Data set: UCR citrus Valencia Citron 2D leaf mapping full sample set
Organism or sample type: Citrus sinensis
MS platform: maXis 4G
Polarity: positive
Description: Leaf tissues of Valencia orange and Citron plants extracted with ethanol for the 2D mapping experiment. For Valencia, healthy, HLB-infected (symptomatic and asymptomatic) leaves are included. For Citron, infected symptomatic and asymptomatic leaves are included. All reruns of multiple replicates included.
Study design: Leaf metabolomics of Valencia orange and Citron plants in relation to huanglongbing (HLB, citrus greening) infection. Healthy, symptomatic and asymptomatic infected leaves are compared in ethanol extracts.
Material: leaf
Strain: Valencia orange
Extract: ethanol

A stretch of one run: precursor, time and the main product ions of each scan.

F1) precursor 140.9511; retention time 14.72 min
strong (>30%): 140.951
medium (5-30%): 90.948 113.963 116.987 118.944 118.965 131.971
weak (<5%): 84.960 88.930 98.975 100.934 102.948 112.040 115.981 117.934 123.959 128.951 130.965

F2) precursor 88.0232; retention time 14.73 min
strong (>30%): 86.006

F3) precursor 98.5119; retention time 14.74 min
strong (>30%): 87.004 96.009 97.009
medium (5-30%): 77.999 86.005 95.011
weak (<5%): 79.000 88.005 88.029 88.091 90.933 90.947 94.991 95.973

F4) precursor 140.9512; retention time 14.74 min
strong (>30%): 140.950
medium (5-30%): 90.948 97.968 98.971 108.956 113.963 116.938 118.942 128.951 130.961 131.972 133.952 134.997
weak (<5%): 99.949 116.918 117.939 130.983 131.950

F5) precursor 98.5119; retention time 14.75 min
strong (>30%): 87.004 96.009
medium (5-30%): 77.999 88.003 97.010
weak (<5%): 86.008 88.018 91.949 94.010 95.012

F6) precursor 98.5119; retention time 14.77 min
strong (>30%): 87.004 96.009
medium (5-30%): 77.998 86.007 88.005 97.008
weak (<5%): 79.000 79.018 87.112 88.024 90.947 92.932 93.905 95.011

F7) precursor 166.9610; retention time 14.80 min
strong (>30%): 84.959 143.997
medium (5-30%): 102.970 125.987 140.952 156.977 162.008
weak (<5%): 85.961 86.964 102.949 108.043 116.921 120.977 124.079 139.984 144.964 159.974 166.964

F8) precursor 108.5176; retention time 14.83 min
strong (>30%): 86.005 87.003 96.009
medium (5-30%): 77.996 82.995 85.005 90.948 97.028 99.947 104.017 105.013 106.039
weak (<5%): 89.960 97.952

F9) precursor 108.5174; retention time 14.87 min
strong (>30%): 86.006 87.004 96.009
medium (5-30%): 77.999 95.011 97.029 105.015 106.035
weak (<5%): 88.027 89.941 90.947 98.014 100.946

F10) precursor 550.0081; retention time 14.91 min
strong (>30%): 526.990
medium (5-30%): 115.959 133.970 146.980 151.980 201.983 222.969 224.905 247.928 282.885 336.802 375.223 451.487 466.785 493.750 515.989 527.497 527.988

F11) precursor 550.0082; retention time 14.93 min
strong (>30%): 115.961 268.928 526.992
medium (5-30%): 90.950 133.971 181.838 184.951 229.921 247.931 249.930 470.984 498.496 518.990 525.984 526.502 527.490 528.299 529.993

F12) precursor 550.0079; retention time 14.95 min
strong (>30%): 115.960 133.969 247.930 526.987 527.491 528.000
medium (5-30%): 151.939 185.952 225.938 314.813 433.936 453.948 470.970 475.075 481.469 510.010 538.995 545.125
